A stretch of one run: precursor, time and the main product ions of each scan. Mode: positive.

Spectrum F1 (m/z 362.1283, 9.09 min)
96.8633|4.1
97.0577|4.9
134.0916|5.5
139.0720|4.2
150.8118|4.0
150.8209|4.0
155.0691|5.7
167.1661|4.4
175.0142|3.9
179.1236|4.9
183.2353|4.1
202.9878|4.9
204.9236|6.0
204.9807|4.6
204.9975|8.9
205.0081|28.1
205.0255|8.9
205.0935|6.9
239.0370|5.0
252.1332|4.6
252.2644|6.0
284.0699|17.1
322.8594|4.6
362.1277|100.0

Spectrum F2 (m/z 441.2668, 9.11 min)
149.0235|12.7
161.8214|4.3
203.8320|3.7
204.9861|7.1
205.0075|29.2
205.0257|7.0
205.0928|6.6
208.8848|4.7
259.1436|4.1
263.2557|4.3
274.2548|6.7
279.1584|8.0
284.0701|19.6
302.7292|4.4
340.1465|27.3
341.1492|100.0
357.0533|6.0
364.7195|4.4
380.6782|4.5
404.0533|5.0

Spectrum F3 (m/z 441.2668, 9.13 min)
122.1218|5.8
149.0243|6.2
157.8430|4.4
164.0524|4.7
204.9911|6.6
205.0011|10.9
205.0102|32.3
205.0289|5.9
205.0958|7.1
242.2038|4.8
249.8783|6.8
283.8762|5.7
284.0699|19.5
335.0169|5.2
340.1453|25.7
341.1496|100.0
391.7890|5.7
424.3065|6.7

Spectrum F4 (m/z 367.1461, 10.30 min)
98.9933|6.2
136.9690|5.6
203.0623|72.7
204.0655|100.0
204.9188|6.9
204.9819|6.4
205.0049|34.1
205.0247|6.7
205.0910|6.8
252.2618|6.4
284.0697|17.9
319.1378|5.0
362.7549|5.3
364.8162|6.0

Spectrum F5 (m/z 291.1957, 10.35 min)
73.0134|6.0
98.0892|4.9
127.8307|5.8
141.8537|6.5
142.9936|7.2
151.0755|14.8
151.0959|8.0
171.2223|5.8
173.1332|8.5
178.1264|5.1
179.1067|8.1
191.1435|8.4
191.7844|5.9
197.1173|51.8
205.0052|45.6
205.0905|9.7
207.1382|43.6
214.9010|5.4
215.1439|9.9
233.1535|100.0
240.2109|6.1
252.2067|5.7
255.1741|7.9
274.2428|6.5
276.9140|5.9
284.0699|21.5

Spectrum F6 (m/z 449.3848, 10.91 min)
112.1136|4.4
116.8852|4.2
135.0530|4.3
135.1185|4.4
149.0244|6.9
154.8373|4.2
199.1988|4.7
205.0010|5.6
205.0084|7.0
205.0233|29.8
205.0416|5.2
224.9057|4.5
225.1963|100.0
239.1567|4.2
252.2561|6.5
279.1591|7.6
284.0691|16.2
302.3444|5.7
363.1155|4.7
418.4694|5.1
433.6799|4.3

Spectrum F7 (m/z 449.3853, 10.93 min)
110.1272|2.6
110.1298|2.7
119.9057|2.6
143.9725|3.0
149.0235|4.9
155.9098|2.6
159.9649|2.7
204.1516|2.7
205.0213|22.5
210.8708|2.9
225.1964|100.0
238.0566|3.0
252.2485|3.1
262.2868|2.9
262.7787|3.4
274.7032|2.9
279.1591|6.1
282.7953|2.8
284.0703|11.9
289.6942|2.6
316.2440|4.0
373.2526|3.4
378.1890|3.1
394.8991|2.9
418.4579|4.3

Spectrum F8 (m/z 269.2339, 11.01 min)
67.9956|5.3
73.9790|6.4
110.8641|6.3
111.0882|5.9
131.9980|5.8
150.8097|6.0
162.0131|6.2
165.0574|7.4
165.1267|6.4
199.8190|7.3
205.0168|45.1
205.1019|8.7
206.1609|7.3
223.1797|6.6
225.1960|100.0
238.2543|6.7
252.2521|9.6

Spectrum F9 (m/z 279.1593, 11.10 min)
77.9845|5.4
77.9892|6.0
133.0065|6.8
140.9607|6.9
149.0235|100.0
149.1185|6.3
172.0477|5.7
195.9329|6.4
201.7861|6.3
204.9307|9.4
205.0151|52.4
205.0244|7.6
205.1008|7.8
220.2380|6.1
258.7957|6.3

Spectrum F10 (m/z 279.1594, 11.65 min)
69.9512|5.0
91.0801|5.3
149.0234|100.0
159.9833|6.3
203.2321|7.6
204.9362|9.8
205.0211|45.1
249.8670|6.8

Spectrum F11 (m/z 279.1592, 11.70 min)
92.9206|5.5
104.0605|6.1
112.1207|5.6
122.9944|7.1
144.9395|7.2
149.0235|100.0
167.0340|12.0
176.7995|6.1
192.0698|5.5
204.9293|7.9
205.0139|43.3
205.0231|11.2
207.0428|5.4
213.0484|8.2
249.8064|6.6
252.2678|7.3
255.8693|6.6
258.2036|8.2

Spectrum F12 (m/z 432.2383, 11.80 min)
114.8614|3.2
149.0237|6.8
190.7812|2.8
190.8273|3.3
205.0081|7.5
205.0177|21.3
205.0333|5.9
205.1024|4.1
210.2576|3.4
217.0816|2.7
272.8383|2.8
279.1597|4.3
282.1064|3.2
284.0701|9.8
331.6564|3.2
385.2018|3.0
387.1793|9.4
388.1834|100.0
426.4390|3.3

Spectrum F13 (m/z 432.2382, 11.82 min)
106.0739|2.6
106.9970|2.6
107.1320|3.2
115.0372|2.7
136.8667|2.7
140.0557|2.7
152.9525|2.7
156.1317|2.8
205.0107|6.1
205.0200|17.8
205.0382|3.1
213.2562|3.1
222.1301|2.6
241.8040|2.6
247.2719|3.1
257.3035|2.8
281.1014|3.9
281.2112|2.7
282.1058|4.7
284.0704|10.2
302.3456|3.1
329.7482|2.7
329.8020|2.7
354.2318|2.8
370.1735|8.0
387.1800|8.7
388.1835|100.0
405.0222|2.6

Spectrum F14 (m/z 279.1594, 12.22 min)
71.8994|6.0
87.0537|6.1
100.8878|6.8
125.8452|7.0
136.1373|5.4
139.0495|6.7
149.0236|100.0
154.0096|6.3
167.0348|10.0
187.0019|6.5
204.9274|12.1
205.0121|47.7
207.0585|6.0
214.0701|6.2
274.0041|6.0

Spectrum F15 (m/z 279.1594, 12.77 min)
75.9520|4.9
78.0529|5.7
123.0900|5.2
131.0281|5.4
139.9399|5.1
149.0235|100.0
190.9287|4.9
192.1145|5.3
205.0192|39.8
208.0763|5.2
265.1638|5.5

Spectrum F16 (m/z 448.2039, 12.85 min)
117.8456|2.3
125.0227|2.5
130.9642|2.5
149.0235|6.3
172.8298|2.6
180.0470|2.7
198.1364|2.7
202.1523|2.4
205.0009|3.0
205.0151|7.4
205.0234|16.8
210.0163|3.6
234.9410|3.3
234.9773|3.7
263.0173|2.6
264.2266|2.8
270.9107|3.2
274.2349|4.1
284.0705|9.5
326.9297|2.8
380.9738|2.5
389.6621|3.5
403.1458|7.0
404.1490|100.0
418.4685|3.8

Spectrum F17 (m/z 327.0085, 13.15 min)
98.9844|18.6
99.1079|4.1
120.9406|3.7
122.8505|3.9
126.0057|4.1
134.1318|3.6
170.1174|4.5
174.9924|49.4
175.8129|3.7
204.9352|5.3
204.9960|5.2
205.0095|9.4
205.0197|26.5
205.0327|8.0
205.1045|4.6
217.1025|3.6
244.1524|4.3
251.0002|100.0
252.7491|3.7
252.7895|3.9
254.1638|4.0
284.0693|15.0
317.7363|3.5

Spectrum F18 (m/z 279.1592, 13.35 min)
85.8819|5.8
92.9373|7.0
97.0998|5.6
102.1169|6.3
149.0235|100.0
195.9029|6.9
205.0159|48.4
205.1008|8.9
211.0650|5.6
249.8663|11.1
252.2980|7.4
274.2290|8.2

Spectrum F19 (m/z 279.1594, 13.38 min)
77.0673|7.1
85.0587|6.0
101.1181|5.3
117.9914|6.6
132.0154|6.3
147.8463|7.6
149.0235|100.0
167.0348|10.2
174.9439|6.3
205.0208|53.7
212.0340|6.0
212.7669|7.1
230.9520|5.7
247.7183|6.1

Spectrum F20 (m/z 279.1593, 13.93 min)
70.0119|5.6
70.0981|6.6
75.0152|6.0
88.9803|6.4
106.0786|8.4
108.8978|6.8
135.1285|6.9
149.0234|100.0
161.8067|6.3
167.0341|13.1
174.9908|6.6
204.9287|10.6
205.0136|52.0
205.0977|8.6
250.7227|8.2
257.7803|7.3
258.1966|9.8
260.9162|7.2
266.8625|6.8

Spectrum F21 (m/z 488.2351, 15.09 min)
149.0238|4.7
166.0859|4.7
166.9580|3.2
203.0628|3.0
204.0738|2.9
204.9421|3.8
205.0175|8.9
205.0270|14.8
205.0439|4.3
233.1327|6.8
249.8850|2.8
252.1686|2.8
252.2826|3.2
274.2545|4.1
275.0038|3.0
278.1650|2.8
279.1593|5.2
284.0696|10.1
304.9745|2.8
340.1462|84.6
359.2058|3.7
368.1415|5.4
373.2911|3.1
375.1511|100.0
448.5056|3.2
468.8406|2.9
470.2241|17.3
472.4445|4.4

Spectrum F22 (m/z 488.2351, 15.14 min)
195.1555|5.2
205.0016|7.1
205.0204|37.6
205.0324|7.9
205.0377|8.6
248.8220|5.1
279.1596|7.2
284.0697|22.6
286.3520|6.8
306.3780|6.3
318.7660|7.4
340.1454|36.2
341.1494|76.2
369.1478|6.8
375.1513|31.6
375.4621|7.0
376.1538|100.0
406.1141|6.1
418.2076|6.8
418.4883|7.3
424.1858|5.5
442.3562|7.2
451.4861|6.5
456.3516|6.4
457.8508|6.2
468.7057|5.5
471.2281|20.7

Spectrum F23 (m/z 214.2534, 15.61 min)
66.0535|7.3
69.0709|5.1
78.0408|5.0
85.9526|5.2
87.9085|4.7
113.9077|5.5
140.0897|5.2
166.9384|6.2
205.0255|36.3
205.0439|8.0
205.1096|7.3
208.0113|5.2
214.2530|100.0

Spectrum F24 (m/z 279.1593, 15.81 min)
116.9676|5.3
136.0404|6.5
149.0235|100.0
162.9362|6.1
167.0341|8.9
175.1999|5.7
201.7898|6.7
204.9313|10.0
205.0170|47.2
249.8961|6.8
267.0515|7.0
269.0421|6.4

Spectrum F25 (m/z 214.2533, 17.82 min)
65.9134|5.1
87.8811|5.9
99.9727|5.6
109.0010|5.4
140.9834|6.2
144.0501|4.8
184.8268|5.3
187.0622|5.3
204.9468|5.3
205.0298|38.0
205.1155|7.5
209.1357|5.3
214.2531|100.0

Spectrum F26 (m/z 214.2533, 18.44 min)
78.0679|5.2
106.8470|6.4
121.9588|5.3
144.9446|6.0
151.9811|5.4
161.8495|5.7
166.1472|5.5
198.2310|6.6
204.9472|8.2
205.0238|8.5
205.0327|41.0
205.1184|9.4
214.2532|100.0

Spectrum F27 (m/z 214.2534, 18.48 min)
89.0210|6.2
91.1252|5.1
118.8629|5.9
120.8985|5.0
135.9729|6.7
154.1405|5.7
155.1012|6.4
205.0326|44.7
214.2530|100.0

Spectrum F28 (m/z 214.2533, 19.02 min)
53.0365|5.5
54.9625|5.7
117.9588|5.4
121.9345|5.3
129.8429|6.7
148.1077|5.6
151.1311|6.7
160.0844|6.1
160.2100|5.7
163.8232|4.7
165.0457|6.5
204.9486|7.3
205.0181|8.3
205.0251|9.8
205.0347|38.1
205.0552|7.1
205.1213|8.1
209.9960|5.6
214.2534|100.0

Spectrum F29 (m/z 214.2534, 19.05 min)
55.8968|4.8
66.0064|4.8
66.0138|4.9
73.0378|5.4
84.9395|6.1
106.9294|5.0
125.9025|6.1
134.9846|5.2
143.8151|8.1
181.0539|5.7
201.7817|5.0
204.9505|7.0
204.9808|5.3
205.0262|15.5
205.0353|32.6
205.0529|5.5
205.1200|7.4
214.2529|100.0

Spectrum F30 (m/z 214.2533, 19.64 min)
62.0748|5.3
87.0981|5.0
97.8780|4.7
100.0272|6.0
113.9838|4.7
139.8347|5.3
146.1795|5.5
169.1171|5.7
181.2132|4.9
181.9534|5.3
187.9306|5.4
204.9652|7.5
205.0271|5.0
205.0411|11.3
205.0502|36.0
205.0665|9.2
214.2532|100.0

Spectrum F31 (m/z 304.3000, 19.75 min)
76.0225|4.9
84.9439|4.8
111.0644|7.0
113.9254|5.0
114.1364|5.6
153.9518|5.3
204.9553|7.3
205.0404|41.7
205.1249|7.5
212.2372|100.0
223.8663|6.0
250.0506|5.4
252.7215|5.8
258.0148|5.2
262.3231|5.3
284.0693|18.9
299.3681|5.9
304.2994|51.6

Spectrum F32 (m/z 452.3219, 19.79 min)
155.0703|6.5
173.9020|3.7
189.9318|3.3
190.8356|3.9
204.9582|5.8
204.9668|3.1
205.0106|4.1
205.0335|10.9
205.0429|25.9
205.0599|6.0
205.1290|4.4
220.1054|4.6
220.7735|3.4
244.1967|3.5
253.2265|3.9
265.9624|4.2
267.3135|4.6
284.0693|15.0
317.1959|100.0
324.8853|3.6
359.1602|3.8
389.4693|4.3
422.8503|3.8

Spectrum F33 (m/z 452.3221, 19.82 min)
112.1332|3.0
118.1140|3.0
126.9236|3.2
131.9697|2.9
149.0235|7.1
155.0703|7.8
204.9560|3.4
205.0355|5.6
205.0440|18.6
205.0599|4.0
213.8947|3.5
247.9429|3.0
271.9380|2.9
279.1593|3.4
284.0692|12.7
294.3614|3.1
303.0875|3.5
313.2004|2.5
317.1959|100.0
320.9003|2.9
365.9794|3.2
397.3387|3.0
436.5264|3.0

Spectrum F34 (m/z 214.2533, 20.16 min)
50.0258|4.9
79.8851|5.4
169.8891|7.0
171.9620|5.8
180.0112|5.9
181.1916|5.9
200.8257|6.1
204.9628|8.6
205.0414|13.2
205.0487|35.6
205.1354|9.3
214.2533|100.0

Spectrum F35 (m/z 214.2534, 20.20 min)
112.1287|6.9
125.8607|6.9
129.9676|7.2
142.1030|5.8
148.1202|6.6
179.9796|6.4
192.9358|5.6
204.9658|8.6
205.0247|7.0
205.0403|17.9
205.0507|41.8
205.0620|14.9
206.7844|6.7
214.2531|100.0

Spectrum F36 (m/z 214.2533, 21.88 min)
51.9278|5.7
58.9222|4.7
87.1139|7.2
107.8851|6.7
117.8375|6.2
156.8346|6.2
164.9997|5.7
178.9102|6.2
205.0362|49.3
205.1210|7.8
214.2534|100.0

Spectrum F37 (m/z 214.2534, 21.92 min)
88.1129|6.2
108.8968|5.7
117.8379|5.2
138.0496|5.4
151.0316|5.6
165.9078|8.0
168.0147|6.3
188.8300|6.3
199.0511|5.8
205.0456|47.9
205.1308|12.6
214.2531|100.0

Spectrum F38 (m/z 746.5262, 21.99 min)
204.9593|7.8
205.0454|34.6
215.2288|4.6
227.2006|100.0
271.2257|6.2
279.1590|8.1
284.0692|15.9
302.7752|5.7
321.1155|5.2
357.1089|5.4
406.4178|5.1
432.3025|5.2
488.2985|5.0
503.3051|9.4
504.1522|4.7
519.1179|5.8
537.5627|7.2
548.3459|5.4
574.6802|4.9
585.6744|7.4
645.8793|7.9
725.9006|7.1

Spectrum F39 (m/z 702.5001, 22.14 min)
205.0419|39.6
213.2712|6.0
222.9059|6.4
227.2007|100.0
231.8945|5.2
249.2375|5.1
252.2982|6.8
258.1494|5.5
271.2266|7.1
284.0685|21.4
304.9703|6.3
357.8013|6.9
359.2795|8.2
362.1759|5.7
364.3850|5.4
372.2364|5.1
373.2820|6.4
374.4225|5.3
403.6524|5.1
439.9571|5.0
448.2004|4.9
448.5291|6.1
472.4355|9.4
512.9930|6.0
567.9684|5.1
571.8719|6.1

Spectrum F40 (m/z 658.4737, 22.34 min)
170.0029|4.0
179.0499|4.8
204.9609|6.9
205.0273|4.9
205.0463|30.4
205.0635|5.6
227.2006|100.0
273.9110|4.7
274.2464|6.4
284.0699|13.7
364.0080|4.4
373.2818|5.3
415.2547|5.3
418.4891|6.7
422.4693|4.2
438.3856|4.5
442.1370|5.3
472.4304|7.7
505.3640|4.6
537.5252|5.9
553.7895|4.8
580.2039|4.5
602.9811|4.1
632.3098|4.6
645.9220|8.3

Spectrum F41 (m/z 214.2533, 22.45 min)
76.9270|7.5
92.8607|7.2
93.9192|6.2
96.0412|5.9
107.8907|5.8
134.9310|6.5
145.0725|7.4
165.8979|6.4
203.9668|7.6
204.9545|8.2
205.0408|51.7
205.1266|10.1
205.9776|6.0
214.2532|100.0

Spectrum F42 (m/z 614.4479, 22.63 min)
204.9621|6.2
205.0488|29.5
220.7421|4.4
221.1734|4.0
227.2006|100.0
252.3004|5.5
261.8611|4.1
284.0698|14.4
295.3698|4.2
303.8151|4.7
306.7534|4.5
307.0780|4.0
327.8206|4.6
374.3748|4.7
396.7697|4.8
419.3178|4.2
527.5173|4.8
530.1848|4.2
537.5624|5.2
542.4971|5.3
553.3918|5.3
573.5373|4.6
588.4749|4.7

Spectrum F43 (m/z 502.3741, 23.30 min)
139.1149|5.6
143.9823|6.1
148.0264|6.5
149.0233|10.8
204.9632|10.1
205.0493|39.8
205.0713|5.8
274.2558|6.9
284.0696|20.1
291.2318|23.2
302.3658|8.5
359.2063|100.0
370.4483|7.4
373.2924|6.6
390.4662|5.2
402.8374|5.9
482.4432|6.6
491.7390|6.6

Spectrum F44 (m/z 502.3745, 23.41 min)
149.0232|9.9
165.0910|6.5
204.9657|5.6
205.0518|27.1
205.0714|4.8
205.1368|5.1
223.1427|4.2
229.2285|4.0
247.2040|5.7
258.7562|4.5
274.2710|6.8
279.1591|5.1
284.0702|16.9
287.0160|4.1
291.2321|27.5
309.9896|4.4
317.1718|4.5
359.2065|100.0
362.3180|4.4
472.4720|6.0
480.8452|4.4

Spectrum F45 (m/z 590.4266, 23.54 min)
204.0199|3.7
204.9622|3.8
205.0474|23.5
225.8429|4.1
235.1326|12.4
247.2059|11.1
249.9107|4.3
253.2337|3.6
255.1587|9.0
262.2368|4.0
265.1629|4.4
271.1038|3.6
273.2219|5.2
279.1595|10.0
284.0698|13.2
291.2319|100.0
309.1899|4.1
315.1790|4.2
317.2488|9.4
323.1856|6.8
335.2582|34.7
359.2065|10.5
447.2590|80.2
472.4876|5.5
485.3472|24.6
529.3743|24.5
537.5848|4.3
555.3884|4.0

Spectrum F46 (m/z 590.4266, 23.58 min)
177.1130|6.6
186.0692|3.6
205.0343|8.7
205.0433|26.2
205.0582|5.9
205.1281|6.8
221.1382|4.9
235.1322|8.4
247.2063|14.8
249.9023|5.0
251.9500|3.6
255.1601|8.1
258.7903|3.7
259.7630|4.0
273.2203|4.2
279.1593|9.8
284.0692|15.0
291.2319|100.0
317.2470|6.6
335.2580|22.2
340.1154|3.7
341.7072|4.4
359.2061|12.9
415.6966|3.8
447.2592|75.7
485.3470|22.4
529.3733|20.2
537.5634|6.4

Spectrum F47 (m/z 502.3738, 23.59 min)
132.1700|6.3
144.0615|5.3
149.0235|11.4
162.8232|5.3
165.8835|5.1
166.1911|5.5
194.8340|6.2
205.0364|9.2
205.0472|38.4
205.0655|7.3
205.1309|7.2
249.9091|7.7
279.1582|7.4
283.7787|6.1
284.0698|24.6
285.9990|5.5
291.2320|11.4
292.2358|20.6
314.0607|5.7
359.2065|42.9
360.2100|100.0
373.3212|7.3
377.2795|5.0
399.9641|4.9
444.9567|5.7
458.5468|6.1
472.4817|8.7
476.8415|5.3

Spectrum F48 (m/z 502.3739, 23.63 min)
149.0237|15.2
165.0910|7.2
168.1600|5.1
169.0282|3.9
176.9288|4.5
178.9151|4.5
204.9655|5.2
205.0504|32.4
205.0711|6.8
205.1353|8.2
249.8994|4.5
284.0695|20.2
291.2325|14.6
292.2355|29.6
359.2066|57.5
360.2100|100.0
373.2875|6.0

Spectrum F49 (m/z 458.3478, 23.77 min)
126.9446|4.4
126.9482|4.0
149.0235|10.1
165.9199|5.4
185.0515|5.1
205.0212|4.8
205.0448|28.8
205.0583|7.9
252.3092|5.6
274.2780|5.9
284.0690|19.7
315.1802|59.7
316.1837|100.0
319.1292|5.0
352.2192|4.6
361.7283|4.7
376.3120|6.2
400.3879|5.2
413.4873|5.0
415.9505|4.8
447.0184|4.8

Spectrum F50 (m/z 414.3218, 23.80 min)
128.9385|4.6
145.1319|3.7
149.0236|10.7
155.9316|5.8
158.9941|4.7
205.0378|11.7
205.0470|27.5
205.1213|5.5
205.1329|5.1
238.0718|4.6
249.9094|6.3
271.1539|100.0
274.2759|5.1
284.0687|18.1
287.8586|4.9
288.2271|5.4
299.2593|4.8
335.3554|4.5
346.2236|5.0
363.1622|4.3
387.9395|5.6

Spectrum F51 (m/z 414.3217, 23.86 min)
104.1247|4.0
144.0332|3.3
146.8269|3.0
147.0014|3.2
149.0235|8.4
152.1567|4.1
165.0917|3.8
175.0822|3.3
186.9593|2.8
189.9567|3.1
196.2011|3.0
204.9630|3.4
205.0383|8.8
205.0475|20.8
205.0595|6.0
205.1330|4.1
212.0373|3.1
248.2850|3.4
271.1541|100.0
272.9238|3.5
278.9343|3.0
284.0701|11.7
300.3549|4.7
386.0486|3.5

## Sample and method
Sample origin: Chlorella sorokiniana
Acquired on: LTQ Orbitrap
Study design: Chlorella sorokiniana cultures were extracted with different organic solvents to compare the metabolites recovered. The design compares extraction solvents with two replicate extractions each.
Run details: material: culture; extract: ethyl acetate
Project: Thesis - Chapter 3: Extraction Solvent
Accession: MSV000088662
